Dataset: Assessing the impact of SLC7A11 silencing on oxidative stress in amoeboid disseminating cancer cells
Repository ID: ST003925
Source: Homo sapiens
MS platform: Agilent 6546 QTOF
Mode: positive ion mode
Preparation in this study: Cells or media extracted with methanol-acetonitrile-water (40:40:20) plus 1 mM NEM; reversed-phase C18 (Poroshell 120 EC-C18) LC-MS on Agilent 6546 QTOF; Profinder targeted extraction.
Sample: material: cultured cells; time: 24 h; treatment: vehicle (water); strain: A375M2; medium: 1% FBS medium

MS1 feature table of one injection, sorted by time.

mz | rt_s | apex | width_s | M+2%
352.016 | 444 | 1.2e4 | 5 | -
432.236 | 444 | 1.1e4 | 4 | -
477.105 | 444 | 9.5e3 | 5 | -
463.117 | 444 | 9.0e3 | 4 | -
588.824 | 444 | 9.0e3 | 17 | -
285.165 | 444 | 8.2e3 | 4 | -
632.789 | 444 | 7.6e3 | 8 | -
308.065 | 444 | 7.6e3 | 6 | -
440.860 | 444 | 7.3e3 | 15 | -
456.826 | 444 | 6.7e3 | 9 | -
323.125 | 444 | 6.1e3 | 4 | -
485.100 | 444 | 6.1e3 | 4 | -
529.972 | 444 | 5.7e3 | 11 | -
396.895 | 445 | 1.2e4 | 54 | -
370.127 | 445 | 1.0e4 | 4 | -
134.044 | 445 | 1.0e4 | 6 | -
249.133 | 446 | 3.6e4 | 6 | -
160.060 | 446 | 2.2e4 | 5 | -
283.068 | 446 | 1.1e4 | 7 | -
113.070 | 446 | 9.2e3 | 13 | -
159.076 | 446 | 8.7e3 | 7 | -
233.112 | 446 | 6.4e3 | 6 | -
182.057 | 447 | 2.3e4 | 5 | -
371.203 | 447 | 1.8e4 | 6 | -
186.184 | 447 | 1.7e4 | 5 | -
366.077 | 447 | 1.3e4 | 5 | -
465.036 | 447 | 9.7e3 | 9 | -
158.080 | 447 | 6.2e3 | 14 | -
303.055 | 447 | 5.8e3 | 7 | -
239.101 | 448 | 2.7e4 | 6 | -
259.091 | 448 | 2.5e4 | 7 | -
278.146 | 448 | 2.1e4 | 4 | -
114.091 | 448 | 8.5e3 | 6 | -
130.086 | 448 | 8.4e3 | 5 | -
454.238 | 448 | 8.2e3 | 4 | -
502.984 | 448 | 6.4e3 | 5 | -
229.117 | 448 | 5.7e3 | 7 | -
487.014 | 448 | 5.6e3 | 6 | -
169.096 | 449 | 3.7e4 | 7 | -
195.076 | 449 | 3.5e4 | 7 | -
281.073 | 449 | 3.0e4 | 7 | -
153.065 | 449 | 2.3e4 | 8 | -
173.078 | 449 | 1.8e4 | 5 | -
197.128 | 449 | 1.6e4 | 5 | -
481.003 | 449 | 1.6e4 | 10 | -
285.104 | 449 | 1.2e4 | 7 | -
473.001 | 449 | 8.3e3 | 6 | -
678.947 | 449 | 6.6e3 | 9 | -
253.049 | 449 | 5.5e3 | 11 | -
304.149 | 450 | 3.2e4 | 6 | -
200.120 | 450 | 1.8e4 | 11 | -
287.122 | 450 | 9.3e3 | 6 | -
305.148 | 450 | 8.7e3 | 5 | -
214.070 | 450 | 8.7e3 | 5 | -
175.107 | 450 | 8.6e3 | 4 | -
231.096 | 450 | 7.5e3 | 7 | -
410.274 | 450 | 6.8e3 | 7 | -
848.895 | 450 | 5.8e3 | 7 | -
259.127 | 451 | 2.2e4 | 6 | -
249.083 | 451 | 1.8e4 | 8 | -
656.965 | 451 | 1.2e4 | 9 | -
137.070 | 451 | 1.2e4 | 5 | -
566.844 | 451 | 1.1e4 | 48 | -
725.104 | 451 | 1.0e4 | 6 | -
496.970 | 451 | 9.2e3 | 9 | -
445.035 | 451 | 8.8e3 | 10 | -
527.164 | 451 | 8.1e3 | 9 | -
672.932 | 451 | 8.1e3 | 9 | -
354.125 | 451 | 8.0e3 | 5 | -
741.074 | 451 | 8.0e3 | 8 | -
483.137 | 451 | 7.5e3 | 4 | -
917.036 | 451 | 7.5e3 | 5 | -
423.134 | 451 | 7.2e3 | 5 | -
533.179 | 451 | 6.8e3 | 7 | -
467.017 | 451 | 6.7e3 | 8 | -
281.109 | 451 | 6.5e3 | 6 | -
172.060 | 451 | 6.3e3 | 6 | -
832.930 | 451 | 6.1e3 | 7 | -
150.054 | 451 | 6.0e3 | 5 | -
421.076 | 451 | 5.8e3 | 7 | -
139.086 | 452 | 3.3e4 | 6 | -
634.985 | 452 | 3.2e4 | 8 | -
703.127 | 452 | 2.6e4 | 5 | -
401.008 | 452 | 2.3e4 | 6 | -
190.070 | 452 | 2.2e4 | 6 | -
239.033 | 452 | 2.1e4 | 10 | -
439.112 | 452 | 2.0e4 | 5 | -
185.091 | 452 | 1.8e4 | 6 | -
443.045 | 452 | 1.7e4 | 9 | -
269.109 | 452 | 1.6e4 | 12 | -
414.996 | 452 | 1.3e4 | 9 | -
237.120 | 452 | 1.2e4 | 5 | -
144.065 | 452 | 1.2e4 | 6 | -
182.108 | 452 | 1.1e4 | 7 | -
159.064 | 452 | 1.1e4 | 6 | -
146.080 | 452 | 1.1e4 | 6 | -
771.268 | 452 | 1.1e4 | 4 | -
689.139 | 452 | 9.3e3 | 3 | -
102.054 | 452 | 9.0e3 | 10 | -
442.238 | 452 | 8.9e3 | 7 | -
110.975 | 452 | 8.1e3 | 11 | -
262.164 | 452 | 8.0e3 | 5 | -
620.997 | 452 | 7.5e3 | 8 | -
180.062 | 452 | 6.9e3 | 5 | -
399.019 | 452 | 6.1e3 | 7 | -
173.091 | 452 | 6.0e3 | 7 | -
352.933 | 452 | 5.8e3 | 18 | -
474.993 | 452 | 5.6e3 | 9 | -
127.061 | 453 | 2.0e4 | 7 | -
731.122 | 453 | 1.7e4 | 5 | -
555.159 | 453 | 1.7e4 | 5 | -
285.038 | 453 | 9.4e3 | 9 | -
101.071 | 453 | 8.4e3 | 12 | -
197.089 | 453 | 7.9e3 | 7 | -
753.104 | 453 | 7.3e3 | 7 | -
194.103 | 453 | 7.0e3 | 5 | -
186.075 | 454 | 3.4e4 | 4 | -
269.056 | 454 | 3.2e4 | 5 | 10
113.005 | 454 | 2.6e4 | 5 | -
174.075 | 454 | 7.9e3 | 8 | -
143.089 | 454 | 7.2e3 | 9 | -
662.980 | 455 | 2.5e4 | 7 | -
471.040 | 455 | 2.0e4 | 7 | -
182.044 | 455 | 1.8e4 | 11 | -
493.033 | 455 | 1.6e4 | 7 | -
567.185 | 455 | 1.5e4 | 5 | -
374.914 | 455 | 1.3e4 | 27 | -
249.053 | 455 | 1.3e4 | 6 | -
781.095 | 455 | 1.2e4 | 5 | -
136.039 | 455 | 9.6e3 | 9 | -
684.960 | 455 | 9.4e3 | 6 | -
138.053 | 455 | 6.9e3 | 7 | -
765.128 | 455 | 6.5e3 | 5 | -
495.009 | 455 | 5.9e3 | 5 | -
168.064 | 455 | 5.9e3 | 12 | -
787.113 | 455 | 5.8e3 | 6 | -
973.027 | 455 | 5.8e3 | 5 | -
519.173 | 455 | 5.7e3 | 4 | -
142.086 | 456 | 3.6e4 | 6 | -
376.146 | 456 | 2.9e4 | 5 | -
169.133 | 456 | 2.7e4 | 10 | -
759.116 | 456 | 2.6e4 | 5 | -
153.101 | 456 | 2.4e4 | 9 | -
473.029 | 456 | 1.8e4 | 6 | -
535.197 | 456 | 1.6e4 | 6 | -
279.072 | 456 | 1.2e4 | 7 | -
727.127 | 456 | 1.2e4 | 4 | -
108.044 | 456 | 1.1e4 | 7 | -
228.115 | 456 | 1.1e4 | 9 | -
557.180 | 456 | 1.1e4 | 5 | -
551.163 | 456 | 1.0e4 | 4 | -
125.070 | 456 | 8.5e3 | 9 | -
122.059 | 456 | 8.3e3 | 6 | -
589.169 | 456 | 7.9e3 | 5 | -
525.191 | 456 | 7.8e3 | 5 | -
668.994 | 456 | 6.5e3 | 7 | -
797.064 | 456 | 6.2e3 | 4 | -
957.055 | 456 | 5.9e3 | 5 | -
202.063 | 456 | 5.8e3 | 8 | -
647.004 | 456 | 5.5e3 | 6 | -
508.999 | 457 | 1.6e4 | 8 | -
455.026 | 457 | 1.5e4 | 5 | -
354.164 | 457 | 1.2e4 | 5 | -
256.113 | 457 | 1.0e4 | 9 | -
524.965 | 457 | 9.4e3 | 8 | -
441.038 | 457 | 5.6e3 | 4 | -
279.100 | 458 | 8.9e3 | 5 | -
311.120 | 458 | 7.5e3 | 6 | -
401.201 | 458 | 7.2e3 | 4 | -
301.082 | 458 | 6.4e3 | 5 | -
604.793 | 459 | 6.2e3 | 4 | -
122.096 | 460 | 2.6e4 | 6 | -
428.828 | 460 | 1.8e4 | 38 | -
418.241 | 460 | 8.9e3 | 5 | -
218.910 | 460 | 6.2e3 | 38 | -
155.117 | 461 | 3.0e4 | 6 | -
124.075 | 461 | 3.0e4 | 6 | -
246.934 | 461 | 2.7e4 | 41 | -
160.075 | 461 | 1.5e4 | 5 | -
148.060 | 461 | 1.5e4 | 5 | -
231.133 | 461 | 1.3e4 | 7 | -
271.212 | 461 | 1.2e4 | 6 | -
379.233 | 461 | 1.0e4 | 5 | -
113.070 | 461 | 8.0e3 | 6 | -
158.044 | 461 | 7.6e3 | 5 | -
112.111 | 461 | 6.0e3 | 7 | -
210.196 | 461 | 5.8e3 | 4 | -
460.983 | 462 | 1.4e4 | 5 | -
199.143 | 462 | 1.2e4 | 5 | -
291.037 | 462 | 9.9e3 | 5 | -
285.021 | 462 | 6.3e3 | 6 | -
121.050 | 462 | 5.8e3 | 44 | -
312.118 | 462 | 5.7e3 | 6 | -
269.055 | 463 | 3.2e4 | 6 | -
352.110 | 463 | 2.9e4 | 7 | -
485.356 | 463 | 2.7e4 | 5 | -
300.154 | 463 | 1.6e4 | 5 | -
218.047 | 463 | 1.5e4 | 6 | -
385.217 | 463 | 1.3e4 | 4 | -
291.099 | 463 | 1.3e4 | 10 | -
186.057 | 463 | 9.2e3 | 5 | -
429.243 | 463 | 8.5e3 | 4 | -
128.070 | 464 | 3.6e4 | 6 | -
232.080 | 464 | 2.1e4 | 6 | -
182.044 | 464 | 1.7e4 | 5 | -
269.148 | 464 | 1.6e4 | 4 | -
136.061 | 464 | 1.4e4 | 26 | -
524.965 | 464 | 1.3e4 | 7 | -
136.039 | 464 | 9.4e3 | 5 | -
259.127 | 464 | 9.2e3 | 6 | -
343.090 | 464 | 8.8e3 | 5 | -
515.013 | 464 | 7.3e3 | 8 | -
287.122 | 464 | 7.3e3 | 5 | -
339.052 | 464 | 6.8e3 | 15 | -
126.127 | 464 | 6.4e3 | 13 | -
112.075 | 464 | 6.2e3 | 5 | -
401.201 | 464 | 6.2e3 | 5 | -
311.054 | 465 | 3.5e4 | 6 | -
294.105 | 465 | 3.1e4 | 5 | -
583.153 | 465 | 2.7e4 | 5 | -
662.980 | 465 | 2.5e4 | 6 | -
473.028 | 465 | 2.0e4 | 6 | -
508.997 | 465 | 2.0e4 | 7 | -
471.039 | 465 | 1.9e4 | 6 | -
759.116 | 465 | 1.6e4 | 5 | -
225.122 | 465 | 1.6e4 | 4 | -
243.133 | 465 | 1.5e4 | 5 | -
493.032 | 465 | 1.2e4 | 7 | -
567.182 | 465 | 1.2e4 | 4 | -
589.170 | 465 | 1.1e4 | 4 | -
684.960 | 465 | 1.1e4 | 7 | -
414.269 | 465 | 8.4e3 | 5 | -
269.110 | 465 | 8.1e3 | 6 | -
466.263 | 465 | 8.0e3 | 4 | -
781.097 | 465 | 7.8e3 | 4 | -
108.044 | 465 | 7.7e3 | 6 | -
101.070 | 465 | 7.5e3 | 6 | -
700.927 | 465 | 7.0e3 | 8 | -
293.043 | 465 | 6.6e3 | 9 | -
648.991 | 465 | 6.2e3 | 6 | -
265.048 | 465 | 5.9e3 | 5 | -
121.991 | 465 | 5.6e3 | 6 | -
277.138 | 466 | 1.8e4 | 5 | -
204.086 | 466 | 1.3e4 | 5 | -
210.104 | 466 | 1.2e4 | 7 | -
530.980 | 466 | 7.5e3 | 8 | -
668.992 | 466 | 6.7e3 | 6 | -
473.040 | 466 | 6.4e3 | 8 | -
333.036 | 466 | 6.2e3 | 7 | -
103.955 | 467 | 2.7e4 | 6 | -
195.121 | 467 | 2.4e4 | 9 | -
252.170 | 467 | 1.0e4 | 6 | -
266.185 | 467 | 9.0e3 | 4 | -
328.099 | 467 | 8.8e3 | 10 | -
304.094 | 467 | 8.4e3 | 7 | -
392.300 | 467 | 7.7e3 | 4 | -
237.083 | 467 | 7.4e3 | 5 | -
428.285 | 468 | 3.2e4 | 16 | -
105.953 | 468 | 1.0e4 | 7 | -
146.972 | 468 | 8.1e3 | 6 | -
402.149 | 468 | 7.8e3 | 6 | -
104.950 | 468 | 5.9e3 | 5 | -
239.966 | 469 | 1.1e4 | 39 | -
229.153 | 469 | 6.3e3 | 4 | -
604.790 | 469 | 6.2e3 | 36 | -
102.942 | 469 | 6.0e3 | 24 | -
138.091 | 469 | 5.9e3 | 4 | -
118.946 | 469 | 5.7e3 | 24 | -
227.138 | 470 | 3.5e4 | 6 | -
209.127 | 470 | 3.4e4 | 7 | -
419.188 | 470 | 1.5e4 | 7 | -
200.928 | 470 | 1.5e4 | 39 | -
140.949 | 470 | 1.1e4 | 28 | -
117.931 | 470 | 1.0e4 | 18 | -
230.211 | 470 | 7.2e3 | 4 | -
270.181 | 470 | 6.7e3 | 5 | -
440.285 | 471 | 6.8e3 | 8 | -
346.123 | 471 | 6.6e3 | 5 | -
168.065 | 471 | 6.4e3 | 5 | -
264.898 | 471 | 5.9e3 | 26 | -
154.085 | 471 | 5.9e3 | 5 | -
448.984 | 472 | 3.1e4 | 6 | -
319.025 | 472 | 1.9e4 | 7 | -
153.995 | 472 | 1.5e4 | 6 | -
470.965 | 472 | 1.2e4 | 6 | -
624.946 | 472 | 9.5e3 | 6 | -
303.048 | 472 | 8.8e3 | 6 | -
137.986 | 472 | 8.5e3 | 5 | -
433.008 | 472 | 7.9e3 | 6 | -
254.048 | 472 | 6.3e3 | 5 | -
172.005 | 472 | 6.0e3 | 6 | -
127.072 | 472 | 5.9e3 | 11 | -
458.180 | 472 | 5.7e3 | 7 | -
432.138 | 472 | 5.7e3 | 4 | -
334.145 | 473 | 1.4e4 | 5 | -
278.905 | 473 | 1.1e4 | 29 | -
379.232 | 474 | 3.7e4 | 8 | -
155.081 | 474 | 3.1e4 | 8 | -
376.892 | 474 | 1.9e4 | 39 | -
126.936 | 474 | 8.3e3 | 28 | -
258.881 | 474 | 8.1e3 | 18 | -
102.925 | 475 | 2.5e4 | 39 | -
218.054 | 475 | 1.4e4 | 8 | -
418.241 | 475 | 1.1e4 | 7 | -
414.839 | 475 | 1.0e4 | 38 | -
218.888 | 475 | 8.7e3 | 24 | -
590.802 | 475 | 6.0e3 | 18 | -
198.940 | 476 | 2.1e4 | 39 | -
180.929 | 476 | 1.8e4 | 38 | -
298.869 | 476 | 1.0e4 | 32 | -
109.943 | 476 | 9.0e3 | 29 | -
230.889 | 476 | 7.3e3 | 48 | -
272.123 | 476 | 6.5e3 | 8 | -
236.909 | 476 | 6.4e3 | 28 | -
304.886 | 476 | 6.3e3 | 18 | -
122.071 | 476 | 5.8e3 | 5 | -
626.768 | 476 | 5.6e3 | 22 | -
236.899 | 477 | 3.8e4 | 29 | -
116.941 | 477 | 2.3e4 | 29 | -
202.106 | 477 | 2.0e4 | 6 | -
193.138 | 477 | 2.0e4 | 4 | -
123.116 | 477 | 1.4e4 | 5 | -
434.843 | 477 | 1.3e4 | 28 | -
302.891 | 477 | 1.3e4 | 34 | -
374.903 | 477 | 1.2e4 | 57 | -
450.810 | 477 | 8.4e3 | 21 | -
158.968 | 477 | 7.0e3 | 32 | -
136.930 | 477 | 7.0e3 | 27 | -
326.868 | 477 | 5.6e3 | 7 | -
345.237 | 478 | 3.2e4 | 4 | -
102.091 | 478 | 2.9e4 | 4 | -
521.333 | 478 | 1.7e4 | 4 | 40
243.182 | 478 | 9.7e3 | 4 | -
429.232 | 478 | 8.9e3 | 5 | -
429.288 | 478 | 8.3e3 | 16 | -
372.870 | 478 | 6.7e3 | 57 | -
282.892 | 478 | 6.2e3 | 23 | -
186.075 | 479 | 3.1e4 | 4 | -
227.138 | 479 | 1.7e4 | 6 | -
630.990 | 479 | 1.0e4 | 5 | -
309.092 | 479 | 8.4e3 | 5 | -
116.070 | 479 | 7.3e3 | 5 | -
140.070 | 479 | 6.0e3 | 5 | -
122.059 | 479 | 5.6e3 | 5 | -
167.081 | 480 | 3.4e4 | 5 | -
169.133 | 480 | 3.4e4 | 5 | -
455.027 | 480 | 3.2e4 | 6 | -
503.209 | 480 | 2.4e4 | 4 | -
153.101 | 480 | 1.6e4 | 5 | -
477.008 | 480 | 1.5e4 | 6 | -
441.039 | 480 | 1.3e4 | 5 | -
279.065 | 480 | 1.3e4 | 5 | -
325.069 | 480 | 1.2e4 | 6 | -
266.112 | 480 | 9.1e3 | 5 | -
492.975 | 480 | 8.0e3 | 5 | -
279.072 | 480 | 7.6e3 | 5 | -
652.970 | 480 | 7.5e3 | 6 | -
498.991 | 480 | 7.0e3 | 6 | -
439.050 | 480 | 6.9e3 | 6 | -
463.021 | 480 | 5.8e3 | 4 | -
519.174 | 480 | 5.7e3 | 4 | -
187.143 | 481 | 2.3e4 | 6 | -
289.685 | 481 | 1.2e4 | 6 | -
112.112 | 481 | 1.1e4 | 6 | -
245.185 | 481 | 9.9e3 | 5 | -
610.389 | 481 | 9.8e3 | 6 | -
304.094 | 481 | 8.5e3 | 6 | -
321.227 | 482 | 8.7e3 | 5 | -
336.151 | 482 | 7.4e3 | 5 | -
336.121 | 483 | 1.2e4 | 5 | -
390.131 | 483 | 7.3e3 | 6 | -
453.280 | 483 | 7.2e3 | 4 | -
101.038 | 484 | 1.2e4 | 4 | -
366.008 | 484 | 1.1e4 | 5 | -
148.075 | 484 | 9.4e3 | 4 | -
210.049 | 485 | 2.6e4 | 6 | -
204.032 | 485 | 2.0e4 | 4 | -
401.976 | 485 | 2.0e4 | 6 | -
441.331 | 485 | 1.9e4 | 6 | -
235.074 | 485 | 1.7e4 | 5 | -
369.111 | 485 | 1.5e4 | 4 | -
242.916 | 485 | 1.5e4 | 26 | -
331.163 | 485 | 1.4e4 | 4 | -
165.030 | 485 | 1.2e4 | 6 | -
364.018 | 485 | 1.2e4 | 5 | -
417.942 | 485 | 1.2e4 | 5 | -
117.057 | 485 | 1.1e4 | 5 | -
449.223 | 485 | 9.9e3 | 4 | -
104.049 | 485 | 9.5e3 | 5 | -
577.939 | 485 | 8.6e3 | 5 | -
423.960 | 485 | 7.6e3 | 6 | -
599.921 | 485 | 7.4e3 | 5 | -
471.204 | 485 | 7.4e3 | 4 | -
555.959 | 485 | 7.3e3 | 5 | -
234.060 | 485 | 6.9e3 | 6 | -
391.092 | 485 | 5.8e3 | 4 | -
250.038 | 485 | 5.6e3 | 5 | -
227.138 | 486 | 2.9e4 | 4 | -
199.107 | 486 | 1.5e4 | 5 | -
154.085 | 486 | 8.9e3 | 4 | -
